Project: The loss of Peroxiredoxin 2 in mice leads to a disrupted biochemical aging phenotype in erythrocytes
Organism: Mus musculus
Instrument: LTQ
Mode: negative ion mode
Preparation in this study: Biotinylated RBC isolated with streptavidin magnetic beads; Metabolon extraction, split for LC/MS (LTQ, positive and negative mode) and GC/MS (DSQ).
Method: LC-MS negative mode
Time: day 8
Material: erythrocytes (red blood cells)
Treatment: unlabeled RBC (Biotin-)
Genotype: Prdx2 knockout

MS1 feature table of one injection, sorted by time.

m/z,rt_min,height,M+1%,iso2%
120.3,0.17,2.1e3,-,-
222.2,0.21,1.8e3,-,-
258.7,0.21,1.1e3,-,-
372.9,0.25,1.2e3,-,-
156.2,0.26,2.2e3,-,-
351.4,0.26,1.2e3,-,-
300.3,0.32,1.2e3,-,-
258.6,0.33,1.3e3,-,-
277.1,0.36,2.9e3,-,-
258.2,0.36,1.2e3,-,-
222.2,0.36,1.1e3,-,-
295.0,0.36,1.1e3,-,-
260.1,0.36,1.1e3,-,-
303.1,0.36,1.0e3,-,-
299.6,0.36,1.0e3,-,-
278.3,0.37,1.5e3,-,-
264.2,0.39,1.1e3,-,-
267.2,0.39,1.5e3,-,-
293.1,0.40,1.1e3,-,-
299.2,0.42,1.0e3,-,-
120.3,0.43,3.4e3,-,-
320.6,0.43,1.3e3,-,-
282.3,0.43,1.2e3,-,-
300.9,0.44,1.2e3,-,-
328.9,0.45,1.3e3,-,-
372.4,0.45,1.1e3,-,-
226.5,0.47,1.3e3,-,-
222.1,0.50,1.5e3,-,-
363.5,0.50,1.2e3,-,-
226.1,0.50,1.2e3,-,-
204.1,0.53,1.3e3,-,-
364.9,0.55,8.9e3,20,-
389.0,0.55,5.6e3,-,-
805.2,0.55,4.1e3,-,-
796.5,0.55,2.2e3,19,-
604.8,0.56,3.1e3,-,-
194.1,0.56,3.0e3,-,-
324.9,0.56,1.3e3,-,-
222.2,0.56,1.1e3,-,-
309.0,0.56,5.1e3,17,13
154.1,0.56,3.6e3,-,-
303.0,0.56,1.1e3,-,-
422.1,0.57,5.7e3,23,-
432.7,0.57,4.7e3,-,-
370.9,0.57,4.4e3,-,-
456.7,0.57,2.9e3,-,-
426.1,0.57,2.8e3,-,-
358.9,0.57,2.4e3,-,-
235.0,0.57,1.4e3,-,-
167.1,0.58,1.3e4,-,-
173.1,0.58,1.2e4,-,-
522.1,0.58,6.8e3,-,-
376.9,0.58,5.4e3,-,-
241.1,0.58,4.6e3,-,-
483.0,0.58,4.5e3,17,-
464.0,0.58,3.6e3,-,-
594.0,0.58,1.4e3,-,-
248.0,0.58,1.3e3,-,-
283.1,0.59,1.3e4,-,-
261.2,0.59,4.3e3,-,-
579.0,0.59,3.4e3,-,-
285.0,0.59,2.4e3,-,-
297.2,0.59,2.2e3,-,-
272.2,0.59,1.3e3,-,-
296.0,0.59,1.3e3,-,-
354.1,0.59,1.2e4,-,-
338.1,0.59,5.3e3,-,-
210.3,0.59,4.4e3,-,-
260.4,0.59,3.3e3,-,-
534.5,0.59,2.9e3,-,-
372.8,0.59,2.3e3,-,-
256.4,0.59,2.0e3,-,-
380.7,0.60,1.4e4,-,-
549.6,0.60,4.5e3,-,-
436.8,0.60,3.8e3,-,-
656.5,0.60,3.7e3,-,-
247.1,0.60,3.2e3,-,-
204.3,0.60,2.5e3,-,-
382.0,0.60,2.0e3,-,-
674.1,0.60,1.9e3,-,-
554.7,0.60,1.7e3,-,-
262.3,0.60,1.7e3,-,-
374.6,0.60,1.3e3,-,-
691.6,0.60,1.2e3,-,-
417.0,0.60,1.1e3,-,-
519.7,0.60,1.1e3,-,-
311.2,0.60,1.1e3,-,-
259.1,0.61,1.4e4,30,-
478.6,0.61,6.7e3,-,-
387.0,0.61,6.6e3,-,-
585.2,0.61,6.3e3,-,-
588.6,0.61,5.3e3,-,-
660.6,0.61,4.8e3,-,-
424.7,0.61,4.7e3,-,-
647.7,0.61,4.5e3,-,-
656.1,0.61,4.4e3,-,-
576.5,0.61,4.2e3,-,-
220.4,0.61,3.9e3,-,-
650.6,0.61,3.4e3,-,-
632.4,0.61,3.2e3,-,-
748.4,0.61,2.6e3,-,-
582.6,0.61,2.6e3,-,-
416.0,0.61,2.4e3,-,-
242.4,0.61,2.2e3,-,-
580.4,0.61,2.1e3,-,-
575.6,0.61,1.9e3,-,-
316.5,0.61,1.8e3,-,-
470.6,0.61,1.8e3,-,-
729.6,0.61,1.4e3,-,-
454.7,0.61,1.2e4,-,-
552.6,0.61,1.1e4,-,-
114.4,0.61,1.0e4,-,-
232.1,0.61,3.9e3,-,-
790.7,0.61,2.5e3,-,-
717.6,0.61,2.1e3,-,-
793.0,0.61,1.9e3,-,-
742.4,0.61,1.8e3,-,-
242.1,0.61,1.5e3,-,-
594.6,0.61,1.5e3,-,-
529.7,0.61,1.3e3,-,-
652.7,0.61,1.0e3,-,-
798.9,0.62,4.2e3,-,-
781.7,0.62,3.4e3,-,-
523.1,0.62,2.4e3,-,-
533.6,0.62,2.3e3,-,-
440.4,0.62,1.6e3,-,-
701.5,0.63,1.1e4,-,-
629.1,0.63,5.3e3,-,-
177.2,0.63,4.1e3,-,-
280.1,0.63,3.5e3,-,-
502.7,0.63,3.4e3,-,-
635.8,0.63,2.8e3,-,-
270.0,0.63,2.5e3,-,-
356.3,0.63,2.4e3,-,-
680.6,0.63,1.9e3,-,-
313.1,0.63,1.8e3,-,-
284.3,0.63,1.7e3,-,-
425.7,0.64,8.9e3,38,19
282.0,0.64,4.2e3,-,-
188.2,0.64,3.2e3,-,-
526.4,0.64,2.4e3,-,-
574.0,0.64,2.4e3,-,-
399.3,0.64,2.0e3,-,-
235.1,0.64,1.5e3,-,-
919.6,0.64,1.4e3,-,-
807.9,0.64,1.4e3,-,-
181.4,0.64,8.6e3,-,-
175.1,0.64,4.7e3,-,-
295.7,0.64,2.6e3,-,-
405.5,0.64,2.1e3,-,-
376.7,0.64,1.7e3,-,-
131.1,0.65,1.0e4,-,-
238.1,0.65,7.6e3,-,-
174.1,0.65,5.2e3,-,-
442.2,0.65,3.5e3,-,-
495.0,0.65,1.6e3,-,-
623.1,0.66,1.5e4,-,-
301.2,0.66,1.3e4,-,-
170.0,0.66,9.6e3,-,-
299.5,0.66,9.3e3,-,-
837.2,0.66,5.8e3,-,-
273.9,0.66,3.2e3,-,-
327.0,0.66,1.2e4,-,-
248.9,0.66,9.3e3,-,-
167.2,0.66,8.6e3,-,-
383.9,0.67,8.4e3,-,-
547.9,0.68,1.4e4,-,-
358.6,0.68,1.4e4,-,-
381.9,0.68,1.4e4,-,-
360.7,0.68,1.4e4,-,-
521.4,0.68,1.4e4,-,-
593.6,0.68,1.4e4,-,-
342.8,0.68,1.3e4,-,-
316.8,0.68,1.3e4,-,-
581.3,0.68,1.3e4,-,-
314.8,0.68,1.2e4,-,-
531.6,0.68,1.2e4,-,-
370.6,0.68,1.2e4,-,-
320.7,0.68,1.1e4,-,-
788.2,0.68,6.7e3,-,-
221.0,0.68,1.4e4,-,-
378.8,0.68,1.4e4,-,-
702.2,0.68,1.4e4,-,-
711.3,0.68,1.3e4,-,-
595.6,0.68,1.3e4,-,-
266.2,0.68,1.3e4,-,-
243.0,0.68,1.2e4,-,-
816.5,0.68,1.2e4,-,-
262.9,0.68,1.2e4,-,-
525.5,0.68,1.2e4,-,-
324.9,0.68,1.1e4,-,-
733.5,0.68,1.1e4,-,-
779.0,0.68,1.0e4,-,-
805.4,0.69,1.4e4,-,-
798.7,0.69,1.4e4,-,-
563.8,0.69,1.2e4,-,-
894.0,0.69,1.2e4,-,-
762.5,0.69,1.2e4,-,-
575.0,0.69,1.2e4,-,-
751.4,0.69,1.1e4,-,-
